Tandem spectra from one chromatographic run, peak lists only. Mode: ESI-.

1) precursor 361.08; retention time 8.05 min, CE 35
340.40|100
320.48|67
300.42|54
314.58|18
316.44|16
256.32|14
216.19|12
170.41|8
208.45|7
236.50|7
272.45|7
108.26|6
196.68|6
234.25|6
292.45|6
260.45|6
280.55|5
258.47|5
312.52|5
276.48|5
192.16|4
301.09|4

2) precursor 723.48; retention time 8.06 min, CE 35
282.65|100
723.18|88
456.86|16
283.81|9
518.19|2
438.98|1

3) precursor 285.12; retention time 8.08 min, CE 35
244.37|100
264.42|57
184.20|54
210.67|43
216.29|34
180.32|31
156.47|28
116.18|27
220.32|27
256.29|13
118.29|12
136.32|12
176.28|12
182.38|12
245.05|10
124.33|9
172.63|9
224.71|9
241.08|9

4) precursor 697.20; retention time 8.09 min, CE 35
452.41|100
492.57|89
532.47|84
354.37|83
472.43|81
676.63|80
360.49|79
512.46|78
484.49|73
432.55|71
358.35|60
412.46|56
344.41|55
420.35|51
536.42|51
416.40|50
376.37|49
388.50|49
510.52|48
338.36|47
384.48|46
428.38|45

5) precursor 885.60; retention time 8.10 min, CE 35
885.31|100
302.63|38
418.69|27
580.81|22
598.83|15
417.71|13
416.68|11
297.57|4
304.79|3
240.46|3
314.22|3
424.45|3
282.72|2
438.70|2
520.49|2
525.26|2
681.84|2
304.23|2
346.33|2
332.30|1
543.38|1
495.52|1

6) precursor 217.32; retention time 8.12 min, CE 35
171.48|100
196.56|48
156.17|34
152.28|28
132.26|23
112.45|18
170.41|12
110.27|10
126.58|10
188.38|10
140.26|9
155.38|9
107.97|7
176.42|7
177.58|6
128.47|3
189.18|1

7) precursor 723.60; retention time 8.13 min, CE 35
282.55|100
284.02|2

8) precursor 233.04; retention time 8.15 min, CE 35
214.17|100
212.61|69
188.36|52
186.47|35
120.24|25
192.24|22
116.34|14
166.47|12
128.38|11
144.88|5

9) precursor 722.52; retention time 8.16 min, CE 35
282.70|100
722.24|83
455.71|12
702.79|2
284.14|1
408.19|1

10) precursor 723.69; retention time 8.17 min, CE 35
282.61|100
456.64|8
284.05|8
425.18|1

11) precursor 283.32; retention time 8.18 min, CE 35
156.46|100
215.99|100
158.33|86
178.32|71

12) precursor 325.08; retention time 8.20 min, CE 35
304.43|100
264.31|31
284.22|25
192.33|19
220.49|15
256.44|12
216.31|11
240.25|10
196.68|10
306.60|10
194.25|10
176.23|9
236.45|7
221.53|6
112.21|6
190.30|5
128.31|4
202.47|4
278.91|4
217.24|4
244.21|3
305.79|3

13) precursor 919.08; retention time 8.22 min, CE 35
818.75|100
918.84|95
532.35|88
634.56|66
442.19|56
360.30|51
530.64|51
654.88|49
342.58|46
738.93|41
348.43|39
352.18|39
436.29|39
718.92|37
474.56|34
499.46|34
624.44|34
752.78|34
898.71|32
314.30|29
354.31|29
402.54|29

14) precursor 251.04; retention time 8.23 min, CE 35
230.38|100
210.32|33
182.25|31
222.36|29
190.27|28
178.65|25
186.45|25
148.41|13
118.35|12
180.53|12
166.39|10
146.35|9
164.51|9
202.20|9
251.37|9
162.17|7
204.44|7
116.12|6
214.96|6
231.29|5
146.98|5
206.11|4

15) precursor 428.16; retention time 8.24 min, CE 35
170.33|100
370.63|63
168.37|53
367.38|46
369.71|41
254.31|30
301.50|30
407.40|27
381.74|22
303.45|20
190.45|20
347.44|20
409.65|20
213.76|17
342.24|17
307.43|15
363.40|15
359.33|14
194.64|13
263.52|13
171.11|12
321.56|11

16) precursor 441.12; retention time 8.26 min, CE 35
316.50|100
420.50|64
360.50|49
380.45|40
400.45|37
340.36|35
356.42|31
358.59|31
376.39|30
336.43|23
334.46|22
320.40|19
354.62|18
312.46|17
394.65|16
314.67|16
296.03|13
250.33|12
317.66|12
422.51|12
372.37|11
318.47|11

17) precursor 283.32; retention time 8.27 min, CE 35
242.49|100
216.35|99
262.45|91
158.22|80
198.33|60
222.12|53
194.31|48
196.30|45
283.49|41
178.36|36
116.38|34
137.43|31
130.44|25
222.87|24
214.30|23
220.39|20
236.59|20
156.15|19
175.15|15
238.27|12
170.11|9
254.09|9

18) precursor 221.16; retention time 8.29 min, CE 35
154.36|100
156.47|85
200.44|50
177.22|41
136.24|40
174.35|35
180.50|35
160.45|34
176.32|33
192.29|22
152.55|19
120.23|18
132.15|16
146.24|16
116.19|15
221.26|14
175.23|11
157.02|10
128.37|7
160.92|5

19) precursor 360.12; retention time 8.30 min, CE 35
339.58|100
299.43|95
319.48|71
144.20|51
275.27|45
255.35|39
317.43|24
121.81|17
186.16|17
189.42|17
357.67|13
100.29|11
153.44|11
327.49|11
295.32|5
297.21|4
313.23|4
279.30|3
291.06|3

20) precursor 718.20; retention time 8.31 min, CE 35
420.71|100
657.50|68
337.68|63
465.36|55
410.63|53
281.54|50
553.55|50
367.08|47
376.55|42
442.32|39
400.36|37
473.51|37
380.38|32
487.35|32
577.32|32
449.41|29
477.50|29
521.52|29
321.70|26
371.54|26
415.39|26
438.65|26

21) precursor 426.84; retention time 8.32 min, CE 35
426.54|100
369.70|22
406.43|12
368.73|10
366.41|7
318.37|7
326.46|5
342.36|4
322.33|4
252.72|3
346.43|3
302.47|3
306.43|3
408.48|3
338.46|2
282.29|2
386.44|2
169.20|1
304.21|1
360.46|1
242.39|1
254.41|1

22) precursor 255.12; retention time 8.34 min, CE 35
170.41|100
214.43|52
234.49|47
152.35|30
194.37|21
166.37|20
150.41|19
195.03|14
174.56|13
142.15|13
190.49|8
210.37|8
206.16|8
178.73|7
186.19|7
172.99|6
162.27|5
158.19|4
149.02|3
103.96|2
144.04|2
211.20|1

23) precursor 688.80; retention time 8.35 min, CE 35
688.62|100
608.54|50
464.55|41
472.79|40
504.48|37
648.68|33
484.46|32
668.62|32
436.31|32
498.56|32
486.23|28
404.43|26
444.48|24
524.63|22
356.55|21
544.46|21
568.66|21
406.31|20
460.43|19
322.41|19
496.52|19
352.42|18

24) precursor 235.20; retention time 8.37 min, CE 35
214.39|100
170.38|51
166.55|38
194.37|31
216.37|31
190.32|24
150.48|19
186.12|12
174.36|10
206.38|10
235.32|9
128.28|9
152.37|7
171.40|6
188.40|6
104.20|6
130.08|4
189.23|4
217.06|3
136.11|1
176.01|1

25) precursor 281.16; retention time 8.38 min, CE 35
260.34|100
240.38|96
176.51|33
216.37|26
234.34|26
220.11|25
192.30|21
236.64|20
174.12|17
212.40|17
220.76|17
200.24|13
198.53|12
144.36|10
196.36|10
132.10|9
252.60|9
194.33|7
128.15|6
152.20|5
182.08|5
261.08|5

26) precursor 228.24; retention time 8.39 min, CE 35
166.68|100
162.96|19
183.70|19
209.29|17
183.16|16
143.33|9
155.19|7
207.79|6

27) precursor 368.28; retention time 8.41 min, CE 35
130.30|100
352.55|47
327.33|12
324.84|9
347.38|8
348.36|6
325.85|5
194.25|4
307.89|3
300.12|2
353.91|2

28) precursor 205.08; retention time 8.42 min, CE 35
164.40|100
120.32|81
184.47|59
116.14|52
160.27|41
140.30|40
144.36|24
205.37|24
176.34|23
156.48|21
154.40|18
161.13|17
158.50|13
185.16|13
162.45|10
171.24|10
138.17|6
174.14|4

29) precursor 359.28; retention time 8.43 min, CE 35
338.41|100
318.48|76
298.21|56
340.32|51
254.26|37
274.35|25
232.38|24
278.12|22
286.32|18
316.42|17
312.77|10
313.85|9
187.09|7
312.36|7
294.36|6
268.12|5
192.09|3
297.84|3

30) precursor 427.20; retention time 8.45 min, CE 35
369.71|100
368.70|29
386.48|13
406.37|11
366.46|10
322.44|8
234.19|6
367.69|5
304.44|5
342.80|4
380.73|4
370.66|3
326.36|3
342.25|2
260.31|2
306.87|2
366.88|2
409.20|2
340.38|2
356.42|1

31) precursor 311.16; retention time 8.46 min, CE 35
290.46|100
274.23|47
292.20|36
270.31|29
250.45|26
210.50|25
178.44|21
136.40|21
206.31|20
266.31|18
204.15|18
242.32|18
222.29|16
226.32|16
282.36|15
182.24|13
246.46|13
248.25|11
230.33|10
186.47|8
202.37|8
137.26|7

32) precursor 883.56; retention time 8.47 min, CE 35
883.25|100
416.63|57
302.63|41
578.86|23
434.67|8
596.80|6
314.52|5
600.78|5
280.56|4
532.34|2
258.12|1
438.60|1

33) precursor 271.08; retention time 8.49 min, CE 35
182.41|100
186.36|90
210.47|86
250.32|77
230.40|74
226.19|63
206.47|60
222.27|43
190.35|39
166.19|36
158.38|34
120.17|27
164.34|27
202.29|26
204.25|26
204.73|26
162.16|25
242.29|25
154.44|24
230.79|20
108.17|19
205.31|16

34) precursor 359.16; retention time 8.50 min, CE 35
318.40|100
338.44|99
298.37|82
254.39|78
316.46|32
274.39|31
310.38|18
278.43|16
330.73|15
312.64|13
232.16|13
210.31|10
294.38|10
230.16|7
339.42|6
271.80|5
314.74|5
233.01|4
244.29|4
290.30|3
357.10|3
246.27|2

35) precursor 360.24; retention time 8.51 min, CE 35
144.25|100
319.43|45
299.61|40
341.29|30
339.30|23
340.27|15
186.24|13
314.23|13
255.30|4
272.22|4

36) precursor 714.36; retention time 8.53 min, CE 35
714.03|100
550.86|6
385.46|5
548.72|4
549.77|3
534.81|3
533.73|2
501.72|1
641.88|1
328.33|1
695.52|1
477.67|1
416.47|1

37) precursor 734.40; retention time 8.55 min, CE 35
297.43|100
734.66|77
510.43|52
523.70|42
430.43|42
374.48|36
396.56|35
328.43|33
499.56|31
570.56|28
460.55|27
360.61|27
388.43|27
434.54|27
440.44|27
569.77|27
330.45|26
550.44|26
268.45|25
279.72|25
385.71|25
420.38|25

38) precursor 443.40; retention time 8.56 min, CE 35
358.54|100
426.61|67
360.00|5
356.65|1
359.58|1

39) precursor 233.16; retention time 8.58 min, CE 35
214.25|100
186.48|40
192.35|40
164.35|30
233.46|30
168.30|25
212.29|21
188.46|13
118.15|12
116.28|11
148.44|10
204.33|10
212.72|10
186.10|5
203.77|5

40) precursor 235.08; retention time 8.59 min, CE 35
214.30|100
170.24|80
194.47|76
134.55|43
206.52|38
166.13|36
142.25|23
171.56|21
216.16|19
195.14|16
186.38|15
132.19|12
150.32|12
190.27|10
144.10|5
108.33|4

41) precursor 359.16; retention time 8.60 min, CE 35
338.38|100
312.96|44
298.21|36
254.44|35
274.26|27
318.74|22
216.37|18
330.95|16
186.48|16
230.40|16
255.89|16
310.82|15
315.27|7
258.81|7
276.24|7
299.07|5
210.17|4
279.27|4
294.30|3
318.23|3
340.26|3
314.31|2

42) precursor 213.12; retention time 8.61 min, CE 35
197.36|100
192.35|71
168.32|31
172.36|28
148.28|17
152.29|11
140.12|10
194.56|10
164.29|9
100.18|8
213.43|6
184.34|6
169.09|5
144.65|4
153.33|4
118.28|4
138.24|3
128.16|3
193.14|2

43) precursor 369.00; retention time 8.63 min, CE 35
348.44|100
328.42|91
308.41|62
244.22|37
264.45|36
320.42|28
204.30|26
224.19|25
302.42|20
130.28|19
304.46|19
216.83|18
220.59|15
284.28|15
324.56|13
216.11|13
329.45|12
208.44|11
340.41|11
178.40|10
168.75|9
288.36|9

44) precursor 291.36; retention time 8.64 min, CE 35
186.45|100
166.21|79
206.35|51
270.43|41
250.45|35
230.36|31
222.52|30
205.55|26
244.58|21
262.42|18
202.45|18
187.34|16
192.17|16
209.52|15
182.41|13
180.72|10
220.23|10
289.71|10
226.31|10
205.20|7
269.78|7
218.16|5

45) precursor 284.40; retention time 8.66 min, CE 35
284.42|100
244.35|88
264.46|58
180.37|39
216.32|33
256.01|30
168.42|23
154.55|18
182.40|18
198.34|15
220.30|14
240.54|14
181.18|9
217.30|9
224.21|7
255.29|7
265.74|7
199.56|5
167.28|5
208.26|5
223.42|5
111.97|4

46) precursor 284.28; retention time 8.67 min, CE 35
284.47|100
214.66|48
195.26|39
199.62|38
237.48|21
180.27|20
243.24|16
149.31|11
179.31|11
239.58|11
255.55|11
256.20|7

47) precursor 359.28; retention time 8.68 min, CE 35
338.37|100
298.29|70
254.38|59
316.36|56
318.40|56
274.35|27
310.41|24
278.38|22
250.43|15
330.81|12
293.34|7
234.21|6
252.29|6
272.32|6
340.30|6
185.91|5
188.85|5
248.19|5
356.79|5
339.06|3
185.16|2

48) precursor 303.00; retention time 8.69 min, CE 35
196.41|100
154.28|33
256.45|23
238.41|20
282.40|15
166.31|14
178.43|12
197.27|12
242.21|11
222.24|10
214.34|9
216.21|7
262.36|6
210.36|5
194.40|5
170.51|4
258.12|4
198.31|3
220.04|3
234.24|3
214.82|3
254.40|3

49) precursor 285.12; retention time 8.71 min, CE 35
264.35|100
244.32|91
222.49|38
220.33|35
160.30|22
196.47|20
204.23|20
178.41|19
210.36|19
216.41|15
238.41|14
168.24|13
265.16|13
256.52|12
132.40|12
152.58|12
176.38|12
236.16|10
136.16|9
194.79|9
285.21|9
103.94|7

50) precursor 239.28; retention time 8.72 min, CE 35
194.52|100
154.46|77
218.43|45
198.28|36
178.31|27
222.22|21
170.28|19
174.37|18
190.31|17
150.46|16
220.44|14
152.91|13
166.44|10
114.17|5
100.15|4
130.22|4
210.30|4
210.94|4
196.18|4
193.99|3
219.24|3
239.16|2

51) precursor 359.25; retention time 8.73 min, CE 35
338.43|100
318.42|87
254.37|76
298.26|55
274.23|36
214.56|31
316.55|27
312.58|26
314.76|19
278.36|18
330.37|16
226.26|10
206.10|10
232.13|10
341.67|10
252.24|8
258.24|8
258.98|8
278.88|8
340.20|6
196.25|5
210.24|4

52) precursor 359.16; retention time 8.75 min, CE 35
318.59|100
338.45|99
254.60|49
298.31|46
254.14|46
273.99|36
319.75|30
252.24|24
330.75|23
318.03|14
214.22|13
316.27|11
290.29|9
294.36|9
260.26|4
314.74|4
250.29|3

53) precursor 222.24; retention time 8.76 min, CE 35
222.23|100
185.42|82
155.42|68
149.20|54
177.58|52
175.55|49
202.20|42
136.27|34
181.26|28
133.17|18
137.47|17
204.31|14
135.39|13
147.57|11
186.24|11
151.43|8
157.50|6
174.75|4

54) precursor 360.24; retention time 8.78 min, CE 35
360.46|100
339.44|55
144.28|53
319.43|44
299.48|30
315.58|21
186.45|18
317.43|18
331.54|17
274.34|16
341.38|15
255.38|15
357.57|14
313.55|13
172.35|12
275.10|8
311.76|8
206.24|7
156.18|5
170.10|5
344.33|4
276.24|4

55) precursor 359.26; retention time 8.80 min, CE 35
318.47|100
274.50|79
298.33|68
338.50|62
356.58|59
250.43|52
171.61|42
254.49|35
316.46|35
252.68|34
342.49|34
290.19|33
254.03|31
310.23|18
247.07|15
226.80|14
319.30|12
259.73|7
339.03|5
206.10|2
312.90|2

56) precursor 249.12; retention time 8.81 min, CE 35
228.32|100
204.27|66
208.13|47
160.55|36
201.08|24
178.53|14
230.53|14
164.58|12
228.91|12

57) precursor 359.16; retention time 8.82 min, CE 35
338.38|100
318.42|85
298.29|73
254.33|41
356.64|22
274.08|17
310.33|16
340.37|12
294.08|6
164.12|3
104.10|3
278.16|3

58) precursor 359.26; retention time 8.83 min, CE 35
338.35|100
298.37|94
318.57|76
330.30|45
254.39|35
356.69|22
312.36|10
312.76|8
340.33|8
204.05|7
191.12|6

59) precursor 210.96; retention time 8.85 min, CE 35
136.49|100
166.61|79
190.55|63
122.42|56
170.39|56
189.99|37
157.11|35
192.38|33
116.24|30
142.12|28
110.16|19
155.58|19
126.35|16
120.31|14
191.20|12
148.30|9

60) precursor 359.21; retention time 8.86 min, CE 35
338.54|100
318.52|93
254.23|50
298.34|41
356.61|32
169.92|25
316.11|10
330.70|8
340.42|8
294.21|5
226.23|4
316.99|4

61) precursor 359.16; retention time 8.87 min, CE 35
356.58|100
338.42|57
214.42|29
260.56|28
290.48|28
318.39|24
274.32|22
254.34|18
226.14|15
232.20|15
276.03|11
174.14|4
228.74|4

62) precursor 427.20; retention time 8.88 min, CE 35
406.40|100
366.49|52
386.42|47
322.40|45
262.30|37
326.28|32
346.35|31
382.44|29
358.40|16
338.41|13
238.18|10
344.28|6

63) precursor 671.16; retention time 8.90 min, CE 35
360.27|100
530.53|98
386.56|92
382.44|88
590.63|71
486.36|69
410.48|65
426.56|65
428.60|61
306.38|57
446.41|55
484.46|51
440.39|49
466.35|49
326.37|45
438.56|43
490.36|43
630.45|43
434.51|41
610.65|41
344.57|39
354.42|37

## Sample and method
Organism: Mus musculus
Mass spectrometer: ABI Sciex 5500 QTrap
This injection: material: embryonic eye lens; method: EMS with IDA, negative mode, C18; time: embryonic day 18.5; genotype: Gpx4 knockout; chromatography: Reversed phase; Thermo Accucore C18 (100 x 4.6mm, 2um); sample source: Eye lens tissue
Title: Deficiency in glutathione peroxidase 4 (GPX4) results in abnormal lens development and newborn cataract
